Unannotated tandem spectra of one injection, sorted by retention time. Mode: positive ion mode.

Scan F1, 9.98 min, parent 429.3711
429.3712 (10000)
411.3698 (605)
371.0542 (1665)
289.2199 (237)
219.1342 (693)
205.1241 (537)
195.0349 (1158)
191.1042 (432)
189.1322 (246)
177.0924 (602)
175.1106 (310)
165.0901 (4226)
163.1115 (705)
149.0955 (494)

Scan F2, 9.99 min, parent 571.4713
571.4705 (10000)
429.3716 (8936)
411.3548 (389)
401.3423 (385)
377.0602 (227)
371.0532 (1274)
329.0005 (333)
219.1367 (286)
205.1219 (456)
195.0358 (974)
177.0902 (379)
165.0916 (1943)
163.1123 (551)
149.0955 (277)

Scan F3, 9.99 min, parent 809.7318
809.7239 (1267)
623.5010 (7188)
573.4855 (10000)
571.4706 (1179)
337.2719 (211)
184.0732 (284)
59.0632 (276)

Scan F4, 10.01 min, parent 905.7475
905.7414 (1971)
901.7252 (10000)
621.4833 (1050)
599.5028 (446)

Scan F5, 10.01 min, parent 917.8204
914.7960 (245)
905.7395 (7166)
904.7379 (469)
901.7252 (10000)
621.4862 (516)
599.4967 (214)

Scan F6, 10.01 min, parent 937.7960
937.7953 (10000)
934.8318 (135)
917.6996 (3071)
905.7374 (221)
901.7238 (380)
59.0636 (1035)

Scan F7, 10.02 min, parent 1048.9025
1048.9148 (737)
941.8090 (1030)
941.7019 (8115)
937.7980 (10000)
937.7283 (406)
917.7020 (708)
195.0357 (1412)

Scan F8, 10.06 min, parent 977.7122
970.7864 (10000)
970.7067 (225)
953.7601 (588)
879.7422 (719)
697.5175 (390)
671.5045 (495)
649.5175 (2059)
625.5186 (2605)
623.5043 (510)
599.5013 (278)
339.2884 (417)

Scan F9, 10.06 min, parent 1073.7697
1073.7728 (581)
977.7537 (10000)
977.6689 (227)
970.7808 (2136)
649.5171 (210)
625.5189 (322)
195.0355 (1184)

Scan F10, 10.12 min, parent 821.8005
604.5374 (655)
578.5212 (1141)
576.5070 (8781)
575.5035 (3889)
552.5064 (1373)
551.5032 (703)
550.4911 (1624)
549.4869 (2349)
548.4756 (10000)
547.4722 (5247)
524.4757 (6742)
523.4726 (4005)
522.4599 (687)
520.4418 (516)

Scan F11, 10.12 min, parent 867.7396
821.7450 (7079)
604.5378 (564)
578.5211 (1062)
576.5070 (8509)
575.4995 (3837)
552.5046 (1163)
551.5006 (562)
550.4905 (1397)
549.4875 (518)
548.4759 (10000)
547.4706 (5071)
524.4765 (6565)
523.4717 (3483)
522.4601 (719)

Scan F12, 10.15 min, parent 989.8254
989.8201 (5117)
987.7943 (1069)
987.6977 (588)
972.7993 (10000)
963.8119 (1796)
955.7867 (757)
946.7862 (463)
904.7359 (361)
651.5275 (1326)
649.5218 (387)
627.5340 (1514)
625.5238 (684)
623.4980 (399)
59.0635 (623)

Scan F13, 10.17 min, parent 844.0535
829.7290 (10000)
811.7200 (958)
808.7379 (7544)
808.5879 (1514)
782.5695 (2026)
577.5202 (1090)
573.4839 (4209)
563.5015 (1986)
551.5038 (2322)
549.4871 (2671)
537.4894 (2158)
535.4744 (3904)
523.4734 (1185)
509.4495 (1219)

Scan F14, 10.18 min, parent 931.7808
931.7751 (2222)
927.7422 (10000)
913.7955 (1998)

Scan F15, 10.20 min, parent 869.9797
860.7715 (9404)
843.7435 (792)
615.5370 (218)
603.5392 (367)
601.5186 (8506)
589.5159 (1715)
587.5043 (3535)
575.5030 (3994)
573.4883 (1025)
563.5031 (10000)
561.4884 (9487)
547.4741 (202)
265.2556 (231)
263.2368 (328)

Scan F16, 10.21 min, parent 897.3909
893.7051 (4996)
880.7455 (701)
879.7413 (1300)
860.7714 (768)
624.5081 (1609)
623.5037 (5078)
601.5211 (596)
575.5020 (719)
563.5055 (584)
552.5071 (2727)
551.5034 (10000)
313.2743 (573)
311.2379 (799)
293.2265 (548)

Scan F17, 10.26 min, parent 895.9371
886.7834 (963)
869.7598 (839)
615.5329 (297)
613.5198 (293)
603.5336 (352)
601.5206 (4648)
599.5047 (3816)
591.5328 (271)
589.5192 (10000)
587.5041 (4868)
575.5065 (277)
573.4918 (258)
337.2758 (200)
263.2379 (294)

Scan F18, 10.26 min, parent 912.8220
895.7686 (8756)
895.6891 (690)
886.7847 (651)
869.7610 (652)
627.5309 (759)
625.5078 (831)
615.5323 (10000)
613.5172 (2074)
601.5155 (3879)
599.5029 (6652)
591.5236 (2489)
590.5213 (2623)
589.5186 (6766)
587.5042 (2750)

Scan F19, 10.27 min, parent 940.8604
924.8021 (1063)
907.7772 (2353)
651.5313 (3894)
629.5490 (1091)
627.5347 (10000)
625.5196 (6863)
603.5335 (812)
601.5195 (6566)
599.5014 (2812)
579.5253 (1020)
578.5225 (1151)
577.5169 (933)
575.5046 (4471)
59.0632 (2924)

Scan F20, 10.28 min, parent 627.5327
627.5323 (10000)
563.5007 (3208)
563.4574 (105)
563.4236 (88)
561.7560 (101)
561.7263 (75)
561.4886 (2727)
341.3029 (162)
339.2850 (128)
263.2364 (77)
238.9990 (105)
225.2209 (91)
215.1778 (88)
175.1463 (98)

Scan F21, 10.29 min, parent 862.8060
603.5318 (1750)
589.5102 (403)
588.5036 (287)
577.5182 (3635)
575.5028 (10000)
565.5109 (389)
564.5051 (422)
563.4944 (392)
551.5035 (4219)
549.4876 (4399)
547.4702 (276)
313.2751 (273)
263.2377 (260)
239.2379 (397)

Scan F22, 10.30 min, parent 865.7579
863.7798 (10000)
862.7753 (1893)
603.5193 (206)
589.5151 (302)
577.5205 (418)
576.5027 (235)
575.5021 (996)
565.5104 (442)
564.4990 (244)
563.4946 (312)
551.5063 (253)
549.4957 (309)
59.0634 (347)

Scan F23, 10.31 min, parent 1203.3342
1203.3354 (1791)
998.8209 (3728)
998.7172 (510)
941.7867 (10000)
936.8008 (5293)
877.7874 (1036)
877.7235 (1580)
854.7239 (909)
653.5471 (1267)
651.5346 (706)
637.5079 (468)
603.5356 (655)
591.5389 (622)
577.5126 (838)

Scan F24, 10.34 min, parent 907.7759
907.7688 (10000)
898.7905 (1476)
881.7615 (356)
627.5312 (128)
625.5200 (1187)
603.5332 (297)
601.5209 (358)
599.5020 (809)
577.5198 (3005)
551.5006 (190)
339.2901 (232)
313.2750 (226)
287.2377 (232)
269.2252 (146)

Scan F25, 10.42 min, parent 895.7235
883.7764 (10000)
865.7628 (553)
605.5512 (258)
603.5347 (298)
601.5174 (660)
599.5034 (1376)
543.4750 (208)
525.4689 (212)

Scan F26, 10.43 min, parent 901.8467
898.9523 (880)
884.7777 (8203)
866.7686 (1514)
628.5388 (1749)
606.5510 (1804)
605.5549 (1324)
604.5358 (10000)
603.5327 (8711)
602.5200 (9434)
601.5167 (8052)
600.5051 (7295)
599.5018 (6274)
578.5233 (986)
263.2373 (953)

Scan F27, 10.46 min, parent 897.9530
880.7465 (380)
871.7786 (400)
617.5468 (377)
615.5358 (2189)
603.5314 (2626)
601.5188 (8757)
600.5073 (714)
599.5026 (508)
591.5340 (9143)
589.5193 (10000)
587.5031 (931)
575.5011 (2220)
265.2534 (366)
263.2371 (379)

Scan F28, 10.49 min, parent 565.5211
565.5193 (5635)
561.5209 (9175)
371.0528 (10000)
353.0461 (264)
329.0074 (1289)
310.9940 (307)
268.9479 (262)
195.0352 (3071)

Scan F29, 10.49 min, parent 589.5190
589.5183 (10000)
565.5172 (1519)
565.0834 (119)
561.5214 (1195)
561.4888 (493)
395.0725 (424)
371.0534 (2069)
353.0443 (129)
329.0068 (328)
310.9952 (159)
268.9525 (108)
263.2329 (114)
201.0438 (232)
195.0348 (602)

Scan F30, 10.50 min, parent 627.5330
627.5335 (6191)
605.5471 (10000)
589.5176 (3784)
561.5245 (225)

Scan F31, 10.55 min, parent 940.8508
929.8327 (10000)
919.8292 (694)
912.8049 (1179)
908.7753 (831)
632.5695 (1005)
630.5523 (2876)
629.5502 (1666)
627.5312 (695)
608.5624 (812)
607.5576 (1355)
606.5534 (845)
604.5386 (707)
602.5239 (1221)
601.5161 (691)

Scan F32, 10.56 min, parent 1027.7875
1027.7863 (1042)
993.8554 (1765)
993.7563 (1517)
983.7949 (10000)
983.7024 (241)
957.7910 (8696)
952.8503 (378)
908.7817 (2744)
605.5433 (372)
603.5328 (789)
195.0348 (2484)

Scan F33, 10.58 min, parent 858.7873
858.7867 (652)
841.7566 (393)
690.6158 (1243)
601.5091 (450)
600.5070 (217)
585.5129 (212)
577.5175 (10000)
575.7072 (219)
563.5402 (240)
561.5254 (737)
559.5005 (200)
369.3517 (7910)

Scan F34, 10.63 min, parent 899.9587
885.7923 (10000)
882.7585 (298)
867.7839 (694)
605.5475 (441)
603.5346 (600)
602.5223 (623)
601.5173 (2142)
600.5065 (381)
591.5330 (307)
577.5204 (252)
545.4929 (303)
527.4839 (268)

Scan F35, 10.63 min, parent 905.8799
902.9592 (601)
899.7849 (1805)
888.8007 (2583)
885.7930 (1843)
632.5627 (602)
631.5585 (566)
608.5604 (4715)
607.5569 (6062)
606.5469 (9393)
605.5419 (9982)
604.5330 (10000)
603.5266 (8791)
602.5227 (4393)
601.5198 (1286)

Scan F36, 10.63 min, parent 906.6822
889.8024 (783)
888.8030 (930)
632.5680 (638)
631.5586 (557)
609.5639 (1133)
608.5608 (5132)
607.5556 (6804)
606.5486 (9816)
605.5414 (10000)
604.5331 (9920)
603.5267 (7271)
602.5226 (2959)
601.5189 (657)
59.0629 (630)

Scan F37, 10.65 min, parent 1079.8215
1079.8199 (3125)
943.8452 (10000)
195.0356 (2773)

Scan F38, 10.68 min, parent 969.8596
969.8608 (10000)
954.8495 (1909)
937.8219 (822)
681.5848 (344)
657.5826 (1145)
655.5672 (1268)
653.5496 (975)
627.5359 (300)
608.5678 (192)
605.5507 (1026)
603.5333 (343)
599.5037 (400)
577.5190 (246)
59.0636 (529)

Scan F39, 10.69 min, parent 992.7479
992.7512 (3162)
969.8597 (10000)
954.8531 (385)
934.7948 (313)
907.7725 (2382)
884.7747 (300)

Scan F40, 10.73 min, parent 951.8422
940.8255 (5498)
923.7977 (264)
911.7949 (10000)
910.7883 (399)
895.7736 (1544)
883.7727 (297)
866.7658 (244)
858.7623 (1105)
641.5508 (212)
625.5142 (229)
619.5652 (521)
593.5482 (572)

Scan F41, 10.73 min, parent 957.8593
957.8508 (10000)
951.7789 (1832)
940.8328 (1749)
911.7954 (2522)
895.7734 (334)
858.7552 (285)
658.5746 (171)
657.5745 (213)
656.5607 (319)
655.5528 (296)
654.5549 (178)
608.5563 (202)
607.5578 (423)
606.5494 (272)

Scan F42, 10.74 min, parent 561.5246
561.5229 (7148)
429.3720 (10000)
371.0562 (305)
369.3524 (3323)
219.1374 (202)
205.1212 (256)
191.1071 (367)
177.0912 (238)
165.0901 (1584)
163.1117 (310)

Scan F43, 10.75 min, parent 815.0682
815.0637 (770)
797.0577 (1334)
621.0406 (1855)
603.0275 (989)
589.5513 (10000)
561.5234 (2976)
445.0163 (383)
429.3717 (2180)
427.0077 (518)
395.0730 (721)
369.3532 (623)
201.0439 (223)

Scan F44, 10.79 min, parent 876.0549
858.7646 (241)
605.5496 (10000)
602.5195 (1216)
601.5196 (562)
578.5203 (1110)
577.5181 (533)
576.5046 (1234)
575.5050 (600)

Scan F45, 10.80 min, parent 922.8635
919.8445 (10000)
883.7716 (783)
620.5684 (1382)
619.5659 (717)
604.5373 (788)
603.5375 (505)
601.5237 (202)

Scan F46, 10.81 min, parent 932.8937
915.8306 (3511)
635.5885 (6421)
634.5854 (5731)
633.5742 (10000)
632.5695 (7694)
631.5591 (8931)
630.5533 (6441)
629.5504 (1942)
607.5565 (1961)
606.5538 (1978)
605.5417 (7242)
604.5380 (7023)
603.5303 (4826)
602.5223 (2397)

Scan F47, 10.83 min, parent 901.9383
884.7792 (414)
604.5372 (1067)
603.5347 (529)
602.5225 (1406)
601.5191 (699)
600.5081 (272)
593.5490 (692)
579.5351 (10000)
565.5201 (466)
253.2526 (388)

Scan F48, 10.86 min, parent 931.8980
925.7947 (2377)
914.8281 (3609)
658.5852 (1636)
634.5854 (9179)
633.5830 (4537)
632.5699 (10000)
631.5672 (4841)
630.5550 (9424)
629.5512 (4494)
606.5538 (2517)
604.5386 (6942)
603.5353 (3704)
602.5236 (5411)
601.5195 (3006)

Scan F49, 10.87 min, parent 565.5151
563.5401 (10000)
371.0535 (2644)
329.0054 (456)
195.0354 (845)

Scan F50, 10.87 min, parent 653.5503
653.5496 (5215)
633.6673 (511)
633.5814 (10000)
633.5000 (441)
633.1878 (662)
629.5994 (390)
629.5520 (7363)
571.1810 (335)
565.5497 (6787)
563.5423 (3682)
371.0535 (1609)
329.0193 (318)
265.2716 (428)
195.0341 (306)

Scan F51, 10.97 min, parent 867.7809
867.7863 (10000)
865.0224 (65)
668.6335 (177)
615.5724 (114)
594.5527 (73)
580.5367 (2438)
579.5344 (1206)
566.5255 (69)
369.3509 (684)

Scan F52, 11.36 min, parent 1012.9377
1012.9290 (10000)
1009.7201 (87)
995.9011 (859)
977.8898 (75)
819.0409 (430)
717.6752 (118)
715.6606 (2515)
713.6437 (781)
711.6295 (67)
689.6442 (78)
687.6288 (98)
627.5355 (143)
601.5191 (618)
599.5023 (1136)

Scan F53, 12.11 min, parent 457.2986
457.3032 (8052)
399.2515 (519)
396.9888 (10000)
396.9193 (624)
371.0543 (429)
355.0033 (605)
332.9944 (1406)
314.9861 (4585)
263.0796 (956)
238.9995 (605)
221.0894 (337)
217.0182 (492)
195.0364 (316)
59.0634 (1698)

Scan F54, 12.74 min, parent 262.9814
262.9812 (10000)
221.0889 (304)
220.9754 (372)
203.1126 (1713)
203.0756 (423)
198.9887 (378)
180.9778 (867)
162.0068 (310)
161.0651 (1198)
143.0547 (1036)
143.0184 (285)
142.9771 (256)
104.9927 (3308)
101.0090 (474)

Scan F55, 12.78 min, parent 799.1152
781.0841 (497)
616.1769 (1189)
605.0753 (3584)
587.0534 (1287)
557.1646 (223)
411.0469 (10000)
393.0357 (279)
217.0178 (5400)

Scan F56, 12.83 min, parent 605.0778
605.0716 (1130)
587.0541 (466)
429.0452 (250)
411.0471 (8398)
217.0179 (10000)

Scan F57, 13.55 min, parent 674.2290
674.2297 (1558)
616.1762 (10000)
614.1799 (1214)
557.1633 (509)

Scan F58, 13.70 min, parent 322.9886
322.9923 (7354)
282.0108 (1288)
277.0083 (10000)
262.9818 (1918)
258.9973 (9053)
256.9648 (1332)
240.9871 (4019)
240.1612 (2625)
238.9877 (2568)
222.1220 (1572)
220.9791 (1283)
207.0047 (1840)
197.1262 (1301)
195.0364 (1250)

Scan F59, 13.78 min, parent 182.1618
182.1649 (9258)
159.0607 (778)
141.0502 (1035)
141.0056 (2974)
140.1170 (773)
140.0014 (1331)
116.9837 (628)
99.9797 (5078)
99.0919 (795)
98.9759 (10000)
84.0818 (1597)
71.9534 (1970)
59.0627 (697)
56.9687 (685)

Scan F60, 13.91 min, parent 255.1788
255.1799 (6699)
213.1236 (1642)
213.0868 (1891)
197.1278 (718)
197.0407 (10000)
196.1089 (716)
196.0395 (4199)
195.0325 (857)
172.9437 (2152)
171.1125 (1070)
154.0979 (847)
116.9681 (1364)
60.0656 (1215)
59.0633 (8228)

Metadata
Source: Rattus norvegicus
Preparation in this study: Lipid extraction from supraspinatus muscle.
Setting: right shoulder
Health: rotator cuff tear
Time: 30 days after surgery
Material: supraspinatus muscle
Data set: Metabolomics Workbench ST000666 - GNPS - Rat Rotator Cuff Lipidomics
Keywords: Metabolomics Workbench, ST000666, MS analysis
